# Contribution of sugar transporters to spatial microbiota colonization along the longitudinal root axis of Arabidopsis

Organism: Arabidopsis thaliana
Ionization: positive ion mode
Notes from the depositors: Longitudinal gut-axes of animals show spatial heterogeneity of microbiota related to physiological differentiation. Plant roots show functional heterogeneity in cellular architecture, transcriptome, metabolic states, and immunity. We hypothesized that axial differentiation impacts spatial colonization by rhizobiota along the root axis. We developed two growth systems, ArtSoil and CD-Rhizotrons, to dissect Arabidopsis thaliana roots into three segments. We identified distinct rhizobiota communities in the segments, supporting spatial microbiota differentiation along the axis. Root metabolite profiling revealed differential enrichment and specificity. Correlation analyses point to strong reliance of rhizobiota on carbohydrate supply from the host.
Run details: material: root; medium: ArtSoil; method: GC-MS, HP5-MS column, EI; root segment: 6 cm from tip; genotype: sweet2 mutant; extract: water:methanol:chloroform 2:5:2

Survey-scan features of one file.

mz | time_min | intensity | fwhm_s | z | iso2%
416.1 | 12.84 | 1.7e3 | 1 | 1 | 21
204.1 | 12.84 | 4.9e3 | 2 | - | -
145.0 | 12.86 | 2.5e3 | 2 | - | -
172.1 | 12.86 | 2.1e3 | 2 | - | -
84.0 | 12.86 | 7.5e3 | 2 | - | -
74.1 | 12.86 | 7.0e3 | 2 | - | -
157.1 | 12.86 | 6.8e3 | 2 | - | -
158.0 | 12.86 | 5.4e3 | 1 | - | -
90.0 | 12.86 | 5.2e3 | 2 | - | -
116.0 | 12.86 | 5.1e3 | 2 | - | -
275.1 | 12.86 | 3.3e3 | 2 | - | -
230.1 | 12.86 | 3.0e3 | 2 | - | -
128.0 | 12.86 | 3.0e3 | 2 | - | -
115.0 | 12.86 | 2.8e3 | 3 | - | -
139.0 | 12.86 | 2.3e3 | 2 | - | -
140.0 | 12.86 | 1.8e3 | 2 | - | -
61.0 | 12.86 | 1.7e3 | 7 | - | -
83.0 | 12.86 | 7.1e3 | 2 | - | -
229.1 | 12.86 | 5.0e3 | 2 | - | -
257.1 | 12.86 | 1.9e3 | 2 | - | -
144.0 | 12.86 | 1.9e3 | 2 | - | -
258.0 | 12.86 | 1.6e3 | 2 | - | -
142.0 | 12.86 | 1.6e3 | 2 | - | -
243.1 | 12.87 | 4.5e3 | 2 | 1 | 29
220.0 | 12.87 | 1.9e3 | 2 | - | -
268.0 | 12.90 | 1.5e4 | 2 | 1 | 13
166.0 | 12.90 | 2.9e3 | 2 | - | -
199.1 | 12.90 | 3.9e3 | 2 | - | -
181.0 | 12.90 | 1.9e3 | 2 | - | -
203.0 | 12.91 | 1.9e3 | 2 | - | -
222.1 | 12.91 | 1.7e3 | 2 | - | -
165.0 | 12.91 | 4.1e3 | 2 | - | -
145.0 | 12.91 | 3.9e3 | 2 | - | -
91.0 | 12.91 | 1.7e3 | 6 | - | -
129.0 | 12.92 | 9.7e3 | 2 | - | -
306.1 | 12.92 | 3.7e3 | 1 | - | -
261.1 | 12.92 | 3.2e3 | 2 | - | -
288.1 | 12.92 | 2.9e3 | 2 | 1 | 16
205.1 | 12.92 | 2.6e3 | 2 | - | -
221.1 | 12.92 | 7.6e3 | 2 | - | -
244.0 | 12.92 | 2.0e3 | 2 | - | -
219.1 | 12.92 | 1.9e3 | 2 | - | -
275.1 | 12.92 | 8.3e3 | 2 | 1 | -
146.1 | 12.93 | 2.5e3 | 2 | - | -
171.0 | 12.93 | 2.0e3 | 3 | - | -
200.0 | 12.95 | 2.5e3 | 2 | - | -
348.1 | 12.96 | 1.8e3 | 2 | - | -
143.0 | 12.96 | 1.8e3 | 2 | - | -
231.1 | 12.96 | 3.3e3 | 3 | - | -
82.0 | 12.96 | 2.7e3 | 2 | - | -
89.0 | 12.96 | 2.5e3 | 2 | - | -
394.1 | 12.96 | 1.7e3 | 2 | - | -
125.1 | 12.96 | 1.7e3 | 2 | - | -
277.1 | 12.96 | 1.0e4 | 2 | - | -
83.0 | 12.96 | 4.5e3 | 2 | - | -
123.1 | 12.96 | 4.5e3 | 2 | - | -
137.1 | 12.96 | 3.5e3 | 2 | - | -
179.1 | 12.96 | 3.4e3 | 2 | - | -
81.0 | 12.96 | 2.3e3 | 2 | - | -
293.1 | 12.96 | 2.2e3 | 2 | - | -
95.1 | 12.96 | 2.2e3 | 2 | - | -
189.0 | 12.97 | 8.9e3 | 2 | - | -
321.1 | 12.97 | 8.3e3 | 2 | 1 | 16
84.1 | 12.97 | 4.0e3 | 2 | - | -
161.0 | 12.97 | 3.7e3 | 2 | - | -
278.1 | 12.97 | 3.6e3 | 2 | - | -
180.1 | 12.97 | 3.4e3 | 2 | - | -
305.1 | 12.97 | 2.9e3 | 2 | - | -
111.1 | 12.97 | 2.8e3 | 2 | - | -
96.0 | 12.97 | 2.6e3 | 2 | - | -
190.0 | 12.97 | 2.3e3 | 2 | - | -
109.0 | 12.97 | 2.1e3 | 2 | - | -
102.0 | 12.97 | 2.1e3 | 3 | - | -
274.1 | 12.97 | 2.0e3 | 2 | - | -
138.1 | 12.97 | 1.9e3 | 2 | - | -
466.2 | 12.97 | 1.9e3 | 2 | 1 | 27
306.0 | 12.97 | 1.9e3 | 2 | - | -
233.0 | 12.97 | 1.7e3 | 2 | - | -
151.1 | 12.97 | 1.9e3 | 2 | - | -
230.0 | 12.97 | 1.6e3 | 3 | - | -
245.0 | 12.98 | 2.7e3 | 3 | - | -
232.0 | 12.98 | 2.1e3 | 2 | - | -
345.1 | 12.99 | 5.1e3 | 2 | 1 | 20
255.0 | 12.99 | 4.4e3 | 2 | 1 | -
360.2 | 12.99 | 1.7e3 | 1 | 1 | -
309.1 | 12.99 | 3.4e3 | 2 | 1 | -
257.0 | 12.99 | 1.7e3 | 2 | - | -
307.1 | 13.01 | 3.0e3 | 2 | 1 | -
319.1 | 13.01 | 2.7e3 | 3 | - | -
98.0 | 13.02 | 6.7e3 | 2 | - | -
112.0 | 13.02 | 3.3e3 | 2 | - | -
164.9 | 13.02 | 1.7e3 | 2 | - | -
86.0 | 13.02 | 9.1e3 | 2 | - | -
267.1 | 13.02 | 6.5e3 | 1 | 1 | 13
84.0 | 13.02 | 6.4e3 | 2 | - | -
70.0 | 13.02 | 5.5e3 | 2 | - | -
139.0 | 13.02 | 4.6e3 | 2 | - | -
224.0 | 13.02 | 4.4e3 | 1 | 1 | 15
252.0 | 13.02 | 3.6e3 | 2 | 1 | 18
83.1 | 13.02 | 3.3e3 | 2 | - | -
